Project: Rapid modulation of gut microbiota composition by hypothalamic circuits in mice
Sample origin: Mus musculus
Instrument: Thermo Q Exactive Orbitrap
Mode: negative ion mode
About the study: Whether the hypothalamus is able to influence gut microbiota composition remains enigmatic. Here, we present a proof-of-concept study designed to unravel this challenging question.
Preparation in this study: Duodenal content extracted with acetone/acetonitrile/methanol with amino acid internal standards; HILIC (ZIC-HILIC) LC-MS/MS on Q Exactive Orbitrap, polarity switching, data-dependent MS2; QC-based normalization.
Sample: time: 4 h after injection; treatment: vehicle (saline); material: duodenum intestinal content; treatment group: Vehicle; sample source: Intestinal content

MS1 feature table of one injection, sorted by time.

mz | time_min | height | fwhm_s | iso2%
135.0327 | 18.39 | 8.9e5 | 882 | -
105.0205 | 18.39 | 5.8e5 | 600 | -
158.0834 | 18.39 | 1.2e5 | 13 | -
187.0985 | 18.39 | 7.7e4 | 32 | -
172.0988 | 18.39 | 2.7e4 | 29 | -
246.1459 | 18.45 | 6.8e5 | 13 | -
90.9810 | 18.45 | 4.2e5 | 38 | -
309.1415 | 18.45 | 1.3e5 | 13 | -
314.1335 | 18.45 | 1.2e5 | 13 | -
158.9797 | 18.45 | 9.3e4 | 182 | -
331.1231 | 18.45 | 8.3e4 | 16 | -
73.0297 | 18.45 | 3.6e4 | 70 | -
68.9958 | 18.50 | 3.1e5 | 26 | -
148.0450 | 18.50 | 1.6e5 | 80 | -
202.1205 | 18.50 | 1.0e5 | 16 | -
226.0655 | 18.50 | 6.4e4 | 128 | -
88.0412 | 18.50 | 6.3e4 | 77 | -
154.0587 | 18.50 | 4.6e4 | 42 | -
224.9999 | 18.55 | 6.2e4 | 119 | -
143.0362 | 18.55 | 4.6e4 | 22 | -
236.9535 | 18.55 | 3.4e4 | 16 | -
260.1362 | 18.61 | 2.2e5 | 13 | -
91.0278 | 18.66 | 4.0e5 | 58 | -
173.9664 | 18.66 | 2.2e4 | 19 | -
229.1560 | 18.71 | 5.3e4 | 64 | -
215.1404 | 18.71 | 2.8e4 | 26 | -
780.3861 | 18.77 | 4.4e4 | 19 | -
68.9958 | 18.82 | 3.0e5 | 13 | -
131.0726 | 18.82 | 8.9e4 | 260 | -
63.9926 | 18.82 | 8.2e4 | 147 | -
171.0073 | 18.82 | 3.9e4 | 19 | -
156.0676 | 18.87 | 3.8e4 | 32 | -
136.9111 | 18.87 | 3.2e4 | 13 | -
237.9504 | 18.87 | 2.8e4 | 32 | -
164.8372 | 18.93 | 9.4e5 | 103 | -
232.1305 | 18.93 | 2.7e5 | 16 | -
182.9978 | 18.93 | 1.0e5 | 77 | -
82.9466 | 18.93 | 5.0e4 | 99 | -
265.9504 | 18.93 | 4.8e4 | 109 | -
450.2858 | 18.93 | 3.3e4 | 29 | -
